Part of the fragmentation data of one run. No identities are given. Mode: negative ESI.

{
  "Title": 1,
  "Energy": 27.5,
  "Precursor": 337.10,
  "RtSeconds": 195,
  "ions": [[293.10,1.00],[294.11,0.06]]
}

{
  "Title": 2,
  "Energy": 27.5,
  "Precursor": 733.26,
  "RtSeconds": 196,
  "ions": [[278.12,0.12],[337.12,0.37],[338.05,0.18],[359.35,0.21],[388.25,0.16],[392.97,0.35],[417.01,0.16],[460.44,0.11],[471.32,0.16],[603.21,0.22],[622.05,1.00],[622.79,0.12],[628.43,0.15],[684.83,0.14],[688.75,0.28],[690.32,0.24],[698.14,0.13],[698.96,0.12],[699.96,0.17],[701.23,0.33],[703.25,0.16],[709.44,0.37],[710.33,0.12],[712.12,0.13],[714.15,0.23],[715.21,0.40],[716.23,0.40],[717.32,0.33]]
}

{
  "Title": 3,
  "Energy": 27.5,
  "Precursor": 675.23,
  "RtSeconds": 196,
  "ions": [[277.12,0.08],[278.15,0.04],[292.16,0.01],[293.14,0.34],[294.18,0.04],[337.06,1.00],[338.19,0.14]]
}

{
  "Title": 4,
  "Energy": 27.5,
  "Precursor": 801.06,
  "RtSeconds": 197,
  "ions": [[601.94,0.01],[668.10,0.02],[680.91,0.02],[690.10,1.00]]
}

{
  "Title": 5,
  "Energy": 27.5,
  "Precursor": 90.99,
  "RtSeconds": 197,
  "ions": [[58.91,0.04],[70.90,0.07],[89.08,0.04],[90.90,1.00]]
}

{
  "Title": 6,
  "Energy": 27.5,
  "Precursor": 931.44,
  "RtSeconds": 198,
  "ions": [[539.38,0.03],[637.36,0.04],[710.72,0.05],[726.25,0.05],[739.30,0.08],[740.00,0.12],[748.12,0.10],[748.95,0.06],[755.49,0.03],[820.99,0.07],[822.97,0.03],[854.14,0.03],[878.57,0.04],[887.14,0.04],[891.68,0.17],[892.55,0.03],[899.58,0.03],[900.73,1.00],[901.50,0.19],[907.99,0.03],[909.74,0.36],[910.60,0.05],[911.59,0.03],[912.53,0.05],[913.63,0.51],[914.51,0.21],[915.61,0.03],[922.46,0.14]]
}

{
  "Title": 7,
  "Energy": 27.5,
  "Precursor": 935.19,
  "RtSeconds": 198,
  "ions": [[539.30,0.81],[540.26,0.21],[541.22,0.04],[557.33,0.10],[558.37,0.04],[619.14,0.40],[620.21,0.17],[637.24,1.00],[638.28,0.36],[639.39,0.07],[795.79,0.06],[801.65,0.07],[802.56,0.05],[849.06,0.09],[858.17,0.03],[889.78,0.05],[890.74,0.04],[904.02,0.06],[904.94,0.11],[911.63,0.06],[912.72,0.06],[913.50,0.05],[915.62,0.05],[916.96,0.27],[917.63,0.32],[918.63,0.07],[925.92,0.25],[926.74,0.06]]
}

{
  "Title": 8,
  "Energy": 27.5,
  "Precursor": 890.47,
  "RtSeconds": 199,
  "ions": [[359.53,0.10],[637.34,0.24],[650.01,0.14],[667.36,0.16],[671.23,0.13],[685.50,0.26],[690.75,0.13],[703.90,0.20],[758.23,0.22],[769.07,0.12],[770.24,0.13],[773.47,0.17],[778.50,1.00],[780.54,0.15],[795.35,0.15],[802.27,0.17],[809.41,0.12],[846.11,0.33],[858.05,0.21],[859.00,0.44],[860.07,0.13],[867.71,0.45],[869.96,0.26],[872.11,0.13],[872.90,0.17],[876.16,0.14],[879.42,0.31],[880.43,0.30]]
}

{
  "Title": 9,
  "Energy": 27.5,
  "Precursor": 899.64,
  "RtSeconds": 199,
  "ions": [[539.24,1.00],[540.18,0.28],[541.58,0.07],[557.32,0.09],[558.23,0.06],[619.20,0.44],[620.23,0.18],[636.65,0.06],[637.28,0.97],[638.28,0.38],[639.23,0.05],[690.21,0.06],[707.47,0.08],[786.86,0.05],[788.32,0.05],[788.96,0.05],[819.10,0.05],[821.97,0.05],[839.66,0.06],[845.50,0.08],[854.65,0.11],[867.38,0.06],[869.06,0.07],[876.35,0.11],[881.34,0.44],[882.07,0.50],[882.98,0.11],[890.73,0.55]]
}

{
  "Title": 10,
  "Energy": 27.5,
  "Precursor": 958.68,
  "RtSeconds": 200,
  "ions": [[561.32,0.22],[562.08,0.20],[659.28,0.43],[660.09,0.42],[681.32,0.51],[682.36,0.71],[683.71,0.28],[786.60,0.24],[819.75,0.35],[865.47,0.20],[866.46,0.29],[891.45,0.32],[900.59,0.34],[902.59,0.20],[904.38,0.33],[911.51,1.00],[916.88,0.46],[922.65,0.20],[926.31,0.31],[926.97,0.44],[932.75,0.52],[933.47,0.32],[936.07,0.34],[939.73,0.57],[940.65,0.88],[941.73,0.27],[948.35,0.35],[948.99,0.20]]
}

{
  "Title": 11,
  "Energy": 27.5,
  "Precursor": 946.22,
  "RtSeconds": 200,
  "ions": [[539.24,0.10],[561.20,0.35],[562.31,0.09],[579.30,0.03],[597.37,0.05],[641.34,0.08],[642.23,0.03],[659.25,1.00],[660.17,0.24],[661.24,0.06],[671.44,0.04],[672.48,0.06],[677.25,0.06],[737.92,0.03],[808.77,0.05],[818.58,0.09],[829.29,0.24],[830.43,0.08],[854.92,0.05],[879.87,0.10],[880.48,0.06],[893.64,0.07],[915.23,0.11],[926.32,0.04],[927.61,0.06],[928.72,0.39],[929.57,0.13],[935.45,0.07]]
}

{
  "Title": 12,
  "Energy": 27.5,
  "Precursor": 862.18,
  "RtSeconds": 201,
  "ions": [[723.57,0.26],[724.72,0.07],[732.64,0.13],[733.48,0.05],[739.77,0.03],[763.33,0.27],[764.07,0.34],[772.62,1.00],[773.45,0.26],[780.86,0.03],[781.69,0.04],[802.63,0.07],[803.62,0.09],[804.51,0.04],[817.36,0.04],[830.89,0.19],[831.69,0.07],[832.34,0.04],[834.69,0.04],[839.24,0.07],[840.23,0.12],[840.94,0.03],[843.59,0.27],[844.56,0.31],[845.43,0.14],[846.57,0.03],[852.85,0.33],[853.68,0.06]]
}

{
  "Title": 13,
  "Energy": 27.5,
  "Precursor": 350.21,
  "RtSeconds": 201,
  "ions": [[211.10,0.11],[245.14,0.22],[263.10,1.00],[331.13,0.02],[332.17,0.03]]
}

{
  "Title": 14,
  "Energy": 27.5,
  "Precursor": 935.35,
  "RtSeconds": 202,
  "ions": [[384.10,0.03],[478.59,0.01],[539.29,0.94],[540.27,0.31],[541.30,0.04],[557.33,0.11],[558.38,0.02],[575.29,0.01],[619.29,0.45],[620.28,0.17],[621.20,0.04],[637.30,1.00],[638.26,0.34],[639.32,0.05],[655.35,0.02],[842.99,0.01],[848.73,0.02],[857.68,0.07],[858.82,0.01],[866.57,0.02],[904.19,0.06],[904.90,0.03],[913.78,0.02],[916.93,0.25],[917.60,0.47],[918.61,0.08],[926.13,0.41],[927.26,0.02]]
}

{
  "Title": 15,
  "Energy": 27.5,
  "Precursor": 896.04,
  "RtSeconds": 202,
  "ions": [[725.88,0.02],[783.27,0.06],[784.00,0.04],[785.50,0.01],[815.21,0.05],[821.43,0.01],[822.16,0.01],[827.88,0.04],[836.21,1.00],[836.94,0.15],[841.99,0.01],[851.14,0.10],[851.97,0.04],[859.73,0.02],[863.73,0.02],[864.99,0.03],[865.81,0.01],[872.60,0.03],[874.38,0.02],[876.25,0.02],[877.09,0.02],[878.73,0.01],[880.19,0.01]]
}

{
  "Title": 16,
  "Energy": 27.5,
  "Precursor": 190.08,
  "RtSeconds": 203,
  "ions": [[146.07,0.03],[146.97,1.00],[147.92,0.10],[162.01,0.01],[163.11,0.01],[171.29,0.02],[172.17,0.01],[175.01,0.15],[189.99,0.46]]
}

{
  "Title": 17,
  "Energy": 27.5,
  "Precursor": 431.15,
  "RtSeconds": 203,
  "ions": [[165.03,0.02],[241.10,0.09],[243.13,0.07],[273.13,0.18],[274.21,0.03],[275.18,0.20],[276.20,0.06],[285.14,0.02],[290.11,0.06],[291.31,0.02],[305.19,0.42],[306.31,0.08],[317.29,0.07],[319.07,0.86],[320.26,0.14],[334.15,0.05],[349.15,1.00],[350.23,0.32],[351.17,0.67],[352.29,0.12],[355.33,0.15],[356.48,0.04],[368.20,0.03],[386.41,0.06],[387.28,0.05],[412.38,0.10],[413.18,0.06],[414.17,0.03]]
}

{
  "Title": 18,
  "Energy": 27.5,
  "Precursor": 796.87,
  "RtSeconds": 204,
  "ions": [[677.39,0.03],[685.52,0.04],[686.49,0.01],[689.10,0.02],[693.72,0.02],[704.13,0.03],[710.26,0.03],[746.36,0.06],[747.02,0.03],[752.48,0.95],[753.48,0.09],[758.36,0.03],[764.17,0.02],[764.83,0.01],[773.64,0.01],[774.51,0.01],[775.15,0.02],[778.32,0.08],[779.08,0.16],[779.90,0.06],[782.32,0.02],[784.79,1.00],[785.54,0.28]]
}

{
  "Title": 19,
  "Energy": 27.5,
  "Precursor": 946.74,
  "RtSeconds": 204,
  "ions": [[539.29,0.16],[540.20,0.04],[561.16,0.23],[562.29,0.14],[563.23,0.05],[641.19,0.06],[659.10,1.00],[660.25,0.43],[676.25,0.04],[677.18,0.09],[680.49,0.05],[694.35,0.04],[728.48,0.04],[736.94,0.06],[809.70,0.04],[835.20,0.12],[835.92,0.03],[884.56,0.03],[915.33,0.05],[916.25,0.04],[923.25,0.04],[924.44,0.08],[926.23,0.03],[927.07,0.04],[928.49,0.06],[929.55,0.09],[930.60,0.03],[936.64,0.08]]
}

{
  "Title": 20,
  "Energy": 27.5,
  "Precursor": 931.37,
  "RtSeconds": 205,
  "ions": [[586.31,0.02],[739.28,0.12],[739.90,0.13],[740.56,0.07],[752.82,0.02],[760.60,0.02],[775.54,0.08],[810.18,0.04],[811.66,0.04],[818.75,0.04],[819.43,0.02],[820.44,0.48],[821.17,0.44],[841.23,0.02],[850.60,0.08],[863.16,0.03],[872.46,0.02],[886.66,0.04],[899.35,0.02],[900.35,0.02],[907.94,0.02],[909.67,0.03],[911.37,0.06],[912.28,0.10],[914.21,1.00],[920.70,0.04],[921.51,0.03],[923.20,0.02]]
}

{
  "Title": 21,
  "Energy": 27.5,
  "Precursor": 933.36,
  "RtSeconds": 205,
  "ions": [[739.70,0.10],[740.61,0.03],[758.32,0.01],[775.53,0.04],[810.60,0.03],[811.61,0.03],[820.64,0.59],[821.63,0.12],[822.41,0.02],[849.90,0.02],[850.59,0.07],[858.79,0.02],[859.69,0.04],[873.56,0.02],[888.23,0.02],[900.78,0.04],[901.75,0.02],[908.07,0.02],[909.09,0.04],[909.74,0.09],[913.85,0.35],[914.63,1.00],[915.61,0.23],[916.59,0.02],[917.54,0.02],[922.87,0.40],[923.50,0.32],[924.29,0.03]]
}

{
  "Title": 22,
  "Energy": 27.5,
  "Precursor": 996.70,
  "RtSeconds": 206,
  "ions": [[812.25,0.02],[844.36,0.03],[873.13,0.03],[881.29,0.03],[884.61,0.04],[887.46,0.07],[888.26,0.03],[915.24,0.02],[935.88,0.03],[942.15,0.03],[943.02,0.05],[951.16,0.17],[952.12,0.06],[957.11,0.36],[958.05,0.04],[963.48,0.08],[964.78,0.51],[965.86,0.60],[966.72,0.72],[972.22,1.00],[973.11,0.30],[974.11,0.04],[977.72,0.23],[978.72,0.21],[979.58,0.03],[980.99,0.82],[981.98,0.11],[986.62,0.09]]
}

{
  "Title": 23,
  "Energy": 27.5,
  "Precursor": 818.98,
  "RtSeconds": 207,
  "ions": [[289.97,0.15],[646.39,0.21],[701.57,0.15],[707.04,0.33],[707.87,0.22],[713.51,0.11],[714.83,0.12],[716.18,0.13],[721.62,0.12],[723.33,0.45],[723.96,0.84],[725.62,0.12],[732.22,0.16],[764.14,0.12],[765.02,0.09],[772.43,0.30],[773.79,0.11],[787.29,0.30],[788.05,1.00],[796.63,0.39],[797.37,0.11],[800.43,0.37],[801.33,0.24],[802.38,0.18],[804.09,0.14],[808.49,0.18],[809.45,0.81],[810.35,0.33]]
}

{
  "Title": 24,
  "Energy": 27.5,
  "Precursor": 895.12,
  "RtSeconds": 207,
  "ions": [[783.04,0.06],[787.23,0.02],[788.11,0.02],[796.22,0.02],[816.15,0.01],[821.82,0.01],[835.18,0.04],[840.97,0.03],[841.78,0.04],[847.17,0.02],[850.13,0.27],[850.95,0.03],[856.20,0.29],[857.05,0.03],[862.14,0.06],[865.15,0.87],[866.02,0.07],[871.13,0.84],[871.94,0.09],[877.12,0.08],[878.01,0.02],[880.08,1.00],[880.96,0.07]]
}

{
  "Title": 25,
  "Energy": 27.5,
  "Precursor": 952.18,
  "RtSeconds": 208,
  "ions": [[838.12,0.02],[844.43,0.02],[845.09,0.01],[852.79,0.02],[872.86,0.01],[887.45,0.01],[888.62,0.01],[892.15,0.03],[898.20,0.05],[899.11,0.01],[904.20,0.03],[906.87,0.12],[907.71,0.18],[912.86,0.14],[913.54,0.23],[918.95,0.04],[919.60,0.06],[921.91,0.41],[922.65,0.62],[928.16,1.00],[928.98,0.18],[934.10,0.12],[934.92,0.03],[937.10,0.72],[937.88,0.07]]
}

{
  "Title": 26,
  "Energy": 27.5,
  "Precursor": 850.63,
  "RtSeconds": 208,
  "ions": [[739.67,1.00]]
}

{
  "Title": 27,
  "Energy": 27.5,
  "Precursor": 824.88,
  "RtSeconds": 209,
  "ions": [[477.54,0.02],[543.07,0.03],[567.03,0.04],[665.03,0.03],[708.31,0.09],[709.47,0.02],[713.44,0.17],[714.30,0.05],[715.00,0.02],[715.98,0.04],[716.95,0.21],[718.00,0.05],[726.24,0.08],[760.53,0.12],[761.24,0.08],[765.08,1.00],[769.60,0.27],[784.94,0.02],[801.19,0.02],[803.53,0.05],[804.38,0.03],[806.38,0.05],[807.24,0.02],[808.02,0.06],[809.24,0.02],[811.30,0.10],[812.59,0.14],[813.30,0.02]]
}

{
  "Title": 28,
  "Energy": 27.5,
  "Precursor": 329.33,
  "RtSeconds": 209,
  "ions": [[115.99,0.05],[211.12,0.02],[249.11,0.02],[253.15,0.06],[254.24,0.05],[267.20,0.03],[271.17,1.00],[272.25,0.16],[284.37,0.03],[285.24,0.05],[293.17,0.02],[311.15,0.35],[312.25,0.09]]
}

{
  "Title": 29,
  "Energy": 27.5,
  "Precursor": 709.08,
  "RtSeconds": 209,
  "ions": [[584.97,0.01],[663.67,0.03],[669.32,0.06],[669.94,0.03],[675.58,0.03],[676.28,0.02],[678.50,0.39],[679.38,0.05],[680.03,0.02],[684.49,0.32],[685.39,0.14],[690.60,0.03],[691.43,0.01],[693.50,1.00],[694.48,0.19],[699.40,0.02]]
}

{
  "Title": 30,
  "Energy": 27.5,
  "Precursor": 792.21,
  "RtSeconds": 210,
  "ions": [[633.14,0.01],[680.92,0.03],[699.13,0.02],[700.88,0.01],[704.82,0.01],[741.60,0.05],[742.27,0.01],[746.46,0.02],[747.82,0.75],[748.73,0.04],[759.37,0.01],[761.12,0.02],[767.84,0.01],[769.26,0.03],[773.92,0.12],[774.82,0.10],[780.11,1.00],[781.26,0.05],[783.61,0.01]]
}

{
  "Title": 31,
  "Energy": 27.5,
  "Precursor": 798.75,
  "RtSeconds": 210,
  "ions": [[435.76,0.03],[516.67,0.03],[642.18,0.03],[660.34,0.03],[680.03,0.16],[681.12,0.02],[708.51,0.10],[709.98,0.48],[710.83,0.03],[738.65,0.08],[739.27,0.21],[743.48,0.60],[744.37,0.03],[754.24,0.03],[757.48,0.04],[761.02,0.22],[765.25,1.00],[766.03,0.06],[767.05,0.04],[775.71,0.09],[776.54,0.03],[778.85,0.07],[779.59,0.07],[780.53,0.03],[781.46,0.03],[783.07,0.29],[785.66,0.03],[786.61,0.03]]
}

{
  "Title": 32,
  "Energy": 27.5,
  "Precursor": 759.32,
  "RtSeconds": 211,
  "ions": [[377.69,0.11],[484.89,0.08],[536.36,0.17],[582.76,0.16],[591.89,0.26],[592.53,0.10],[619.44,0.07],[650.60,0.38],[651.39,0.15],[663.44,0.06],[667.84,0.11],[677.31,0.13],[698.44,0.06],[700.51,0.13],[703.99,0.46],[705.15,0.13],[715.89,0.08],[727.48,0.07],[728.43,0.14],[739.07,0.15],[741.36,0.06],[743.68,0.94],[744.40,0.18],[745.74,0.32],[746.88,0.26],[748.32,1.00],[749.38,0.45],[750.14,0.27]]
}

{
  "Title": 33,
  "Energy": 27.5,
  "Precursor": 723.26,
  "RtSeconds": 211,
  "ions": [[395.49,0.01],[666.87,0.01],[688.81,0.02],[689.50,0.03],[692.26,0.01],[697.01,0.06],[703.41,0.15],[706.92,0.02],[707.86,1.00],[709.92,0.02],[711.02,0.02],[712.10,0.07]]
}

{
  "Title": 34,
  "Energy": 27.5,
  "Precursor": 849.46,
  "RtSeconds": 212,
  "ions": [[516.86,0.03],[660.29,0.01],[708.54,0.04],[739.55,0.02],[756.33,0.01],[760.85,0.12],[766.51,0.03],[775.59,0.05],[780.83,0.01],[789.87,0.10],[794.28,0.21],[795.17,0.01],[803.31,0.02],[811.15,0.04],[811.83,0.08],[815.47,0.03],[816.16,1.00],[817.69,0.01],[818.73,0.02],[820.47,0.02],[826.83,0.01],[832.73,0.02],[836.77,0.03]]
}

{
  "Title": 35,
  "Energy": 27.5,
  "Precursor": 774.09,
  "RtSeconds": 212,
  "ions": [[717.13,0.04],[726.13,0.04],[749.37,0.01],[753.55,0.01],[754.31,0.21],[758.53,1.00],[760.18,0.03],[762.97,0.10]]
}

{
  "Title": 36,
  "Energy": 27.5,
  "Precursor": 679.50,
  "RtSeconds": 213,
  "ions": [[436.47,0.02],[451.76,0.02],[471.91,0.04],[506.98,0.08],[510.98,0.02],[516.98,0.13],[535.38,0.02],[609.29,0.08],[611.72,0.02],[614.24,0.03],[633.62,0.03],[634.35,0.02],[635.41,0.05],[642.10,0.02],[643.35,0.02],[644.18,0.05],[647.80,0.09],[649.09,0.08],[649.75,0.06],[652.65,1.00],[653.62,0.03],[656.52,0.03],[660.59,0.02],[661.79,0.02],[662.66,0.03],[663.37,0.02],[666.56,0.03],[669.65,0.05]]
}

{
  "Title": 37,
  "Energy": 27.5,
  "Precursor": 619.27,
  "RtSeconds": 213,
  "ions": [[414.21,0.03],[425.15,0.01],[430.37,0.01],[431.19,0.01],[465.68,0.02],[467.69,0.05],[477.66,0.03],[483.71,0.06],[484.57,0.03],[527.01,0.01],[532.57,0.01],[568.20,0.01],[573.09,0.02],[574.45,0.02],[575.49,0.01],[576.40,0.03],[577.02,0.02],[586.13,0.02],[592.80,0.03],[601.54,0.05],[603.28,0.29],[604.72,0.01],[606.61,1.00],[607.37,0.03],[610.09,0.18],[610.78,0.05]]
}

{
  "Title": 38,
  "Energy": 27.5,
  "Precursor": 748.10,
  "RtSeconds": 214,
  "ions": [[516.90,0.10],[660.35,0.03],[661.40,0.02],[662.09,0.03],[667.03,0.09],[668.01,0.03],[685.35,0.03],[688.93,0.21],[690.21,0.05],[692.46,0.08],[698.98,0.09],[699.76,0.03],[703.48,1.00],[704.41,0.03],[708.19,0.11],[709.97,0.20],[710.87,0.08],[711.72,0.03],[713.94,0.19],[714.56,0.90],[716.85,0.03],[721.36,0.05],[728.14,0.11],[732.59,0.57],[733.54,0.06],[735.68,0.02],[736.77,0.30],[737.54,0.06]]
}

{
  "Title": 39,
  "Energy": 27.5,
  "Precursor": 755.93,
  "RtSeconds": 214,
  "ions": [[370.94,0.06],[446.29,0.05],[453.66,0.03],[523.19,0.05],[643.36,0.03],[663.41,0.04],[692.96,0.05],[696.90,0.11],[697.58,0.05],[699.10,0.20],[699.94,0.09],[701.77,0.08],[704.92,0.05],[705.67,0.05],[706.86,0.06],[710.28,0.03],[731.44,0.05],[735.75,0.77],[736.81,0.04],[737.99,0.07],[738.81,0.04],[740.33,0.98],[741.35,0.23],[742.36,0.19],[744.67,1.00],[745.53,0.04],[746.60,0.05],[747.34,0.18]]
}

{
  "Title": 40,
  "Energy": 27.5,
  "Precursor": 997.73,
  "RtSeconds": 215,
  "ions": [[666.96,0.04],[689.68,0.02],[708.61,0.05],[766.24,0.04],[774.64,0.01],[885.66,0.03],[886.55,0.02],[915.81,0.02],[932.30,0.03],[937.85,0.02],[938.89,0.02],[947.10,0.05],[952.82,0.08],[953.62,0.02],[967.07,0.02],[970.95,0.07],[972.14,0.05],[976.65,0.90],[977.38,0.85],[978.90,0.02],[979.63,0.01],[981.24,0.05],[982.15,0.02],[982.93,1.00],[983.85,0.07],[985.62,0.10],[986.86,0.01],[988.34,0.02]]
}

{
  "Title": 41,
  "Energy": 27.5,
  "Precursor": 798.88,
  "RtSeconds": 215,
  "ions": [[516.72,0.02],[660.40,0.01],[701.96,0.01],[708.33,0.02],[749.69,0.04],[750.35,0.02],[754.35,0.50],[756.28,0.01],[760.32,0.03],[760.98,0.09],[765.35,1.00],[766.61,0.02],[767.54,0.01],[775.52,0.11],[776.43,0.02],[778.78,0.02],[780.97,0.01],[781.77,0.01],[783.42,0.27],[784.64,0.02],[787.60,0.12],[788.23,0.02]]
}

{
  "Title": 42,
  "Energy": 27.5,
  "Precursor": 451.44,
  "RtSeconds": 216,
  "ions": [[225.18,1.00],[226.12,0.11],[309.29,0.02],[324.25,0.01],[333.31,0.02],[351.21,0.03],[367.25,0.14],[368.26,0.03],[433.35,0.50],[434.34,0.13]]
}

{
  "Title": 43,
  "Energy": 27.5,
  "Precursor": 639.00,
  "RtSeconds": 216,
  "ions": [[185.10,0.01],[472.29,0.08],[506.74,0.04],[507.56,0.02],[510.62,0.03],[511.62,0.01],[516.92,0.34],[517.63,0.04],[527.05,0.04],[532.85,0.01],[541.53,0.01],[595.28,0.02],[599.78,0.06],[600.45,0.01],[603.21,1.00],[603.88,0.09],[608.30,0.07],[609.15,0.02],[612.12,0.39],[617.90,0.13],[618.62,0.02],[622.52,0.07],[624.41,0.02],[626.39,0.71],[627.07,0.19],[627.70,0.02],[629.25,0.02],[629.98,0.22]]
}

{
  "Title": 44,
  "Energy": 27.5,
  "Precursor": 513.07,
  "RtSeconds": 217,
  "ions": [[228.19,0.03],[240.20,0.07],[254.06,0.03],[263.08,0.10],[290.99,0.03],[307.15,0.03],[320.23,0.11],[334.40,0.07],[383.62,0.04],[396.15,0.03],[406.58,0.04],[422.27,0.05],[424.24,0.24],[433.24,0.09],[434.18,0.04],[438.22,0.05],[451.34,1.00],[461.56,0.08],[468.32,0.13],[469.23,0.23],[470.08,0.12],[470.81,0.06],[472.72,0.08],[476.21,0.16],[481.45,0.06],[494.14,0.58],[494.94,0.18],[496.49,0.30]]
}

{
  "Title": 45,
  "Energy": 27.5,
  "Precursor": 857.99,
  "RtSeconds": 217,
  "ions": [[724.26,0.01],[725.29,0.01],[737.56,0.02],[738.55,0.01],[746.39,1.00],[746.99,0.79],[747.74,0.28]]
}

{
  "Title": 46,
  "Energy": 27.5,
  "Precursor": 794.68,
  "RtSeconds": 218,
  "ions": [[375.07,0.02],[657.26,0.01],[657.97,0.01],[671.21,0.02],[672.28,0.02],[686.11,0.02],[717.08,0.05],[742.34,0.08],[743.24,0.04],[744.61,0.02],[749.46,0.01],[750.19,0.03],[760.77,0.06],[763.09,0.02],[765.39,0.02],[768.57,0.02],[771.91,0.02],[775.34,0.03],[776.29,0.07],[777.09,0.18],[778.86,0.02],[781.52,0.01],[783.00,0.01],[785.39,1.00],[786.03,0.93],[787.04,0.02]]
}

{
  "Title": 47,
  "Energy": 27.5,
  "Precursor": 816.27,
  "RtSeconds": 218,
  "ions": [[456.22,0.14],[492.05,0.34],[604.35,0.16],[733.24,0.08],[751.37,0.05],[753.10,0.18],[757.49,0.11],[758.21,0.06],[761.62,0.06],[762.34,0.08],[771.38,0.12],[774.00,0.14],[780.36,0.16],[782.99,0.05],[785.26,0.08],[791.35,0.05],[794.53,0.12],[796.25,0.56],[796.96,0.20],[798.61,0.06],[800.28,0.07],[801.01,1.00],[802.30,0.20],[803.20,0.14],[805.31,0.36],[805.97,0.08],[807.27,0.16],[807.98,0.07]]
}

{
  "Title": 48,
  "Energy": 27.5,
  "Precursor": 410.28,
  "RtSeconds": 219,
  "ions": [[127.98,0.33],[145.97,0.03],[154.01,0.01],[219.18,0.12],[220.30,0.02],[263.06,0.61],[264.15,0.08],[281.07,0.51],[282.19,0.07],[329.14,0.04],[348.29,0.05],[349.36,0.01],[366.22,0.04],[374.21,0.03],[392.22,1.00],[393.27,0.14]]
}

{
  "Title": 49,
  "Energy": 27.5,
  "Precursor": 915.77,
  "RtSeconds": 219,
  "ions": [[375.16,0.02],[702.18,0.01],[713.60,0.01],[743.25,0.01],[774.03,0.01],[787.81,0.02],[802.89,0.03],[823.07,0.02],[834.38,0.01],[838.76,0.02],[847.56,0.02],[851.30,0.01],[870.29,0.01],[871.44,0.05],[872.54,0.02],[881.19,0.02],[894.06,0.01],[897.77,0.19],[898.66,0.12],[900.97,0.02],[906.47,0.99],[907.20,1.00],[908.10,0.08],[913.63,0.01]]
}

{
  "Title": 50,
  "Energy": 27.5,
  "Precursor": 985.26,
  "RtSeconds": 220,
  "ions": [[610.39,0.01],[710.71,0.01],[855.19,0.02],[861.07,0.04],[874.87,0.01],[900.73,0.21],[901.43,0.04],[902.11,0.01],[905.01,0.01],[909.49,0.47],[910.19,0.69],[911.20,0.05],[917.02,0.01],[918.33,0.12],[918.99,0.02],[925.80,0.02],[927.20,0.04],[928.13,0.03],[941.49,0.01],[948.30,0.02],[966.51,0.68],[967.23,1.00],[971.85,0.07],[972.52,0.01],[973.17,0.01],[975.23,0.01]]
}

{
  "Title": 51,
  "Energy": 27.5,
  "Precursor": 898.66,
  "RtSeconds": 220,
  "ions": [[785.68,0.13],[786.50,0.02],[788.55,0.01],[795.06,0.01],[821.82,0.01],[824.64,0.01],[839.66,0.12],[840.53,0.02],[845.64,0.02],[846.45,0.02],[847.23,0.04],[852.51,0.02],[853.78,0.03],[854.44,0.06],[855.06,0.11],[861.64,0.52],[862.57,0.11],[864.08,0.03],[866.57,0.01],[867.59,0.06],[868.31,0.03],[874.79,0.02],[876.46,0.90],[877.21,1.00],[880.26,0.02],[881.51,0.01],[883.31,0.06],[884.34,0.02]]
}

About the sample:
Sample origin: Rattus norvegicus
Acquired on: Thermo Q Exactive Orbitrap
Preparation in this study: Brain hemisphere flash frozen in liquid nitrogen; reversed phase ACE Excel 2 C18-PFP column (100 x 2.1 mm, 2 um); Thermo Q Exactive Orbitrap, positive and negative modes.
Method: negative mode, reversed phase C18-PFP
Material: brain tissue
This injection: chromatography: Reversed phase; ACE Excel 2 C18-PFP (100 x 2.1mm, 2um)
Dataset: Cocaine administration and withdrawal
Accession: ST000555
